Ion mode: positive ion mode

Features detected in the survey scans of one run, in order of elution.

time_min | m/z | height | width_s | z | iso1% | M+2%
12.93 | 125.972 | 1.2e1 | 10 | - | - | -
12.94 | 154.967 | 1.2e1 | 4 | - | - | -
12.94 | 149.025 | 1.1e1 | 6 | - | - | -
12.94 | 295.905 | 7.1e0 | 3 | - | - | -
12.94 | 109.973 | 3.5e0 | 3 | - | - | -
12.96 | 243.891 | 2.8e1 | 9 | - | - | -
12.96 | 117.959 | 1.0e1 | 9 | - | - | -
12.96 | 101.510 | 8.1e0 | 7 | - | - | -
12.96 | 151.984 | 7.1e0 | 6 | - | - | -
12.96 | 108.960 | 6.1e0 | 3 | - | - | -
12.96 | 127.961 | 3.0e0 | 4 | - | - | -
12.97 | 184.988 | 4.2e1 | 23 | - | - | -
12.97 | 178.990 | 1.0e1 | 7 | - | - | -
12.98 | 140.998 | 3.5e1 | 15 | - | - | -
12.98 | 102.132 | 7.1e0 | 3 | - | - | -
12.98 | 146.978 | 5.1e0 | 5 | - | - | -
12.99 | 340.363 | 2.9e1 | 5 | - | - | -
13.00 | 143.965 | 3.6e1 | 5 | - | - | -
13.00 | 337.281 | 2.8e1 | 9 | - | - | -
13.00 | 113.970 | 2.5e1 | 6 | - | - | -
13.00 | 101.508 | 8.7e0 | 6 | - | - | -
13.01 | 165.988 | 1.8e1 | 5 | - | - | -
13.01 | 509.286 | 1.3e1 | 7 | - | - | -
13.01 | 338.270 | 6.1e0 | 5 | - | - | -
13.02 | 137.968 | 1.3e1 | 6 | - | - | -
13.03 | 158.962 | 2.1e1 | 15 | - | - | -
13.03 | 156.990 | 1.5e1 | 7 | - | - | -
13.03 | 102.509 | 4.1e0 | 9 | - | - | -
13.04 | 113.017 | 2.5e1 | 17 | - | - | -
13.04 | 101.012 | 8.1e0 | 12 | - | - | -
13.05 | 182.968 | 3.4e1 | 4 | - | - | -
13.05 | 186.985 | 2.3e1 | 6 | - | - | -
13.05 | 306.890 | 4.1e0 | 5 | - | - | -
13.06 | 223.988 | 2.0e1 | 4 | - | - | -
13.06 | 145.956 | 1.5e1 | 9 | - | - | -
13.06 | 140.956 | 9.3e0 | 2 | - | - | -
13.07 | 145.961 | 2.2e1 | 12 | - | - | -
13.07 | 130.004 | 8.1e0 | 3 | - | - | -
13.07 | 153.960 | 4.1e0 | 4 | - | - | -
13.07 | 101.074 | 1.4e1 | 3 | - | - | -
13.08 | 130.967 | 8.1e0 | 8 | - | - | -
13.08 | 256.919 | 7.1e0 | 4 | - | - | -
13.08 | 159.968 | 6.6e0 | 4 | - | - | -
13.10 | 243.893 | 3.2e1 | 3 | - | - | -
13.10 | 241.894 | 2.7e1 | 8 | - | - | -
13.11 | 146.990 | 9.0e0 | 4 | - | - | -
13.11 | 128.958 | 8.8e0 | 5 | - | - | -
13.12 | 595.397 | 5.1e0 | 5 | - | - | -
13.13 | 182.973 | 4.2e1 | 4 | - | - | -
13.13 | 186.975 | 2.3e1 | 4 | - | - | -
13.13 | 526.429 | 1.0e1 | 9 | - | - | -
13.13 | 457.243 | 5.1e0 | 4 | - | - | -
13.14 | 115.967 | 3.0e1 | 12 | - | - | -
13.14 | 245.881 | 1.3e1 | 7 | - | - | -
13.14 | 551.347 | 4.1e0 | 3 | - | - | -
13.15 | 145.961 | 2.5e1 | 4 | - | - | -
13.15 | 156.995 | 9.1e0 | 4 | - | - | -
13.16 | 113.965 | 1.9e1 | 3 | - | - | -
13.16 | 165.991 | 1.7e1 | 15 | - | - | -
13.16 | 167.987 | 7.6e0 | 5 | - | - | -
13.16 | 422.361 | 3.0e0 | 6 | - | - | -
13.17 | 112.520 | 3.0e1 | 65 | - | - | -
13.17 | 243.886 | 3.1e1 | 5 | - | - | -
13.19 | 531.389 | 8.1e0 | 6 | - | - | -
13.19 | 109.523 | 4.1e0 | 11 | - | - | -
13.20 | 182.965 | 3.2e1 | 4 | - | - | -
13.21 | 154.972 | 1.9e1 | 5 | - | - | -
13.22 | 188.967 | 5.1e0 | 3 | - | - | -
13.22 | 181.990 | 4.1e0 | 3 | - | - | -
13.22 | 463.300 | 4.1e0 | 4 | - | - | -
13.23 | 167.994 | 6.1e0 | 5 | - | - | -
13.24 | 201.010 | 9.1e0 | 7 | - | - | -
13.25 | 337.272 | 2.6e1 | 12 | - | - | -
13.25 | 140.469 | 4.8e0 | 4 | - | - | -
13.26 | 286.907 | 8.7e0 | 3 | - | - | -
13.26 | 195.992 | 6.1e0 | 6 | - | - | -
13.26 | 169.985 | 5.1e0 | 8 | - | - | -
13.27 | 267.898 | 4.1e0 | 2 | - | - | -
13.30 | 114.013 | 7.1e0 | 4 | - | - | -
13.31 | 223.991 | 2.1e1 | 12 | - | - | -
13.32 | 101.073 | 1.7e1 | 13 | - | - | -
13.32 | 313.267 | 6.1e0 | 4 | - | - | -
13.33 | 482.413 | 1.1e1 | 3 | - | - | -
13.33 | 102.033 | 4.1e0 | 3 | - | - | -
13.34 | 112.970 | 5.1e0 | 6 | - | - | -
13.34 | 541.187 | 1.1e1 | 4 | - | - | -
13.34 | 417.233 | 9.1e0 | 6 | - | - | -
13.34 | 111.652 | 4.1e0 | 5 | - | - | -
13.35 | 141.963 | 3.3e1 | 4 | - | - | -
13.35 | 141.988 | 2.7e1 | 9 | - | - | -
13.35 | 312.257 | 2.5e1 | 6 | - | - | -
13.35 | 270.101 | 2.0e1 | 5 | - | - | -
13.36 | 138.976 | 9.1e0 | 4 | - | - | -
13.37 | 539.194 | 2.7e1 | 9 | - | - | -
13.37 | 102.129 | 9.1e0 | 3 | - | - | -
13.37 | 456.463 | 3.0e0 | 2 | - | - | -
13.38 | 505.250 | 2.4e1 | 7 | - | - | -
13.39 | 541.174 | 1.2e1 | 7 | - | - | -
13.39 | 102.086 | 8.4e0 | 4 | - | - | -
13.39 | 536.182 | 8.1e0 | 9 | - | - | -
13.39 | 183.970 | 5.1e0 | 4 | - | - | -
13.39 | 108.964 | 5.1e0 | 5 | - | - | -
13.41 | 313.911 | 8.1e0 | 6 | - | - | -
13.41 | 488.368 | 6.1e0 | 4 | - | - | -
13.41 | 100.960 | 6.1e0 | 4 | - | - | -
13.41 | 433.235 | 4.1e0 | 4 | - | - | -
13.42 | 142.995 | 2.2e1 | 11 | - | - | -
13.42 | 290.612 | 1.3e1 | 5 | - | - | -
13.43 | 241.896 | 2.0e1 | 4 | - | - | -
13.43 | 256.916 | 1.1e1 | 4 | - | - | -
13.43 | 640.158 | 7.1e0 | 3 | - | - | -
13.43 | 111.120 | 5.1e0 | 6 | - | - | -
13.44 | 113.019 | 2.9e1 | 7 | - | - | -
13.44 | 125.969 | 8.1e0 | 4 | - | - | -
13.44 | 435.255 | 5.1e0 | 4 | - | - | -
13.45 | 300.968 | 7.0e0 | 5 | - | - | -
13.45 | 538.196 | 5.1e0 | 6 | - | - | -
13.45 | 447.259 | 3.7e1 | 3 | - | - | -
13.45 | 443.337 | 5.1e0 | 3 | - | - | -
13.46 | 101.970 | 6.1e0 | 7 | - | - | -
13.47 | 487.380 | 8.0e0 | 4 | - | - | -
13.48 | 215.896 | 5.1e0 | 5 | - | - | -
13.49 | 115.964 | 2.7e1 | 6 | - | - | -
13.49 | 245.882 | 1.6e1 | 3 | - | - | -
13.49 | 578.182 | 8.1e0 | 4 | - | - | -
13.49 | 304.986 | 8.1e0 | 3 | - | - | -
13.50 | 539.180 | 2.8e1 | 4 | - | - | -
13.50 | 483.265 | 2.7e1 | 3 | - | - | -
13.50 | 243.887 | 3.4e1 | 5 | - | - | -
13.50 | 270.099 | 2.5e1 | 4 | - | - | -
13.50 | 145.961 | 2.5e1 | 8 | - | - | -
13.50 | 186.988 | 2.1e1 | 3 | - | - | -
13.50 | 241.887 | 1.9e1 | 3 | - | - | -
13.50 | 537.191 | 1.1e1 | 7 | - | - | -
13.51 | 223.994 | 1.9e1 | 3 | - | - | -
13.51 | 101.012 | 9.7e0 | 9 | - | - | -
13.52 | 505.240 | 2.2e1 | 5 | - | - | -
13.52 | 154.970 | 1.7e1 | 8 | - | - | -
13.52 | 124.957 | 6.1e0 | 3 | - | - | -
13.52 | 130.968 | 6.1e0 | 7 | - | - | -
13.53 | 541.193 | 1.4e1 | 4 | - | - | -
13.53 | 111.982 | 8.1e0 | 4 | - | - | -
13.54 | 140.999 | 3.5e1 | 12 | - | - | -
13.54 | 128.954 | 1.3e1 | 9 | - | - | -
13.55 | 112.519 | 2.9e1 | 9 | - | - | -
13.55 | 505.257 | 2.2e1 | 5 | - | - | -
13.55 | 137.965 | 1.2e1 | 5 | - | - | -
13.56 | 141.961 | 3.9e1 | 7 | - | - | -
13.57 | 113.965 | 2.5e1 | 8 | - | - | -
13.57 | 466.278 | 9.1e0 | 4 | - | - | -
13.57 | 179.999 | 4.1e0 | 4 | - | - | -
13.59 | 149.022 | 1.0e1 | 3 | - | - | -
13.59 | 178.997 | 1.0e1 | 9 | - | - | -
13.60 | 337.275 | 2.0e1 | 9 | - | - | -
13.61 | 117.965 | 1.2e1 | 7 | - | - | -
13.61 | 244.889 | 1.2e1 | 3 | - | - | -
13.61 | 466.278 | 9.1e0 | 4 | - | - | -
13.61 | 422.386 | 6.1e0 | 6 | - | - | -
13.61 | 271.091 | 7.1e0 | 4 | - | - | -
13.62 | 145.957 | 2.6e1 | 13 | - | - | -
13.62 | 102.133 | 7.5e0 | 5 | - | - | -
13.63 | 447.254 | 3.2e1 | 12 | - | - | -
13.63 | 142.995 | 2.0e1 | 7 | - | - | -
13.63 | 144.984 | 1.6e1 | 4 | - | - | -
13.63 | 391.822 | 5.1e0 | 3 | - | - | -
13.64 | 101.013 | 1.1e1 | 5 | - | - | -
13.65 | 115.968 | 3.3e1 | 11 | - | - | -
13.65 | 110.020 | 2.2e1 | 19 | - | - | -
13.65 | 101.507 | 1.2e1 | 3 | - | - | -
13.66 | 312.262 | 2.2e1 | 6 | - | - | -
13.67 | 188.982 | 7.1e0 | 5 | - | - | -
13.67 | 408.826 | 4.1e0 | 5 | - | - | -
13.68 | 483.272 | 2.2e1 | 2 | - | - | -
13.68 | 417.244 | 1.3e1 | 6 | - | - | -
13.68 | 102.090 | 1.0e1 | 7 | - | - | -
13.69 | 100.013 | 2.3e1 | 8 | - | - | -
13.69 | 100.958 | 8.1e0 | 7 | - | - | -
13.70 | 182.969 | 3.6e1 | 13 | - | - | -
13.71 | 223.990 | 1.6e1 | 5 | - | - | -
13.71 | 125.971 | 9.1e0 | 6 | - | - | -
13.72 | 138.975 | 1.3e1 | 4 | - | - | -
13.72 | 137.965 | 1.1e1 | 9 | - | - | -
13.72 | 796.550 | 6.1e0 | 6 | - | - | -
13.72 | 101.073 | 2.4e1 | 20 | - | - | -
13.73 | 594.610 | 5.1e0 | 4 | - | - | -
13.76 | 140.999 | 3.5e1 | 8 | - | - | -
13.77 | 101.009 | 1.3e1 | 5 | - | - | -
13.77 | 313.905 | 1.0e1 | 6 | - | - | -
13.78 | 186.980 | 3.8e1 | 11 | - | - | -
13.78 | 101.507 | 9.1e0 | 5 | - | - | -
13.78 | 224.992 | 6.1e0 | 5 | - | - | -
13.79 | 140.997 | 3.8e1 | 13 | - | - | -
13.79 | 438.375 | 1.3e1 | 4 | - | - | -
13.79 | 102.087 | 5.1e0 | 3 | - | - | -
13.80 | 115.966 | 2.6e1 | 5 | - | - | -
13.80 | 746.563 | 1.6e1 | 3 | - | - | -
13.80 | 128.964 | 8.4e0 | 4 | - | - | -
13.80 | 149.020 | 5.5e0 | 4 | - | - | -
13.81 | 293.884 | 3.9e0 | 5 | - | - | -
13.82 | 112.519 | 3.1e1 | 40 | - | - | -
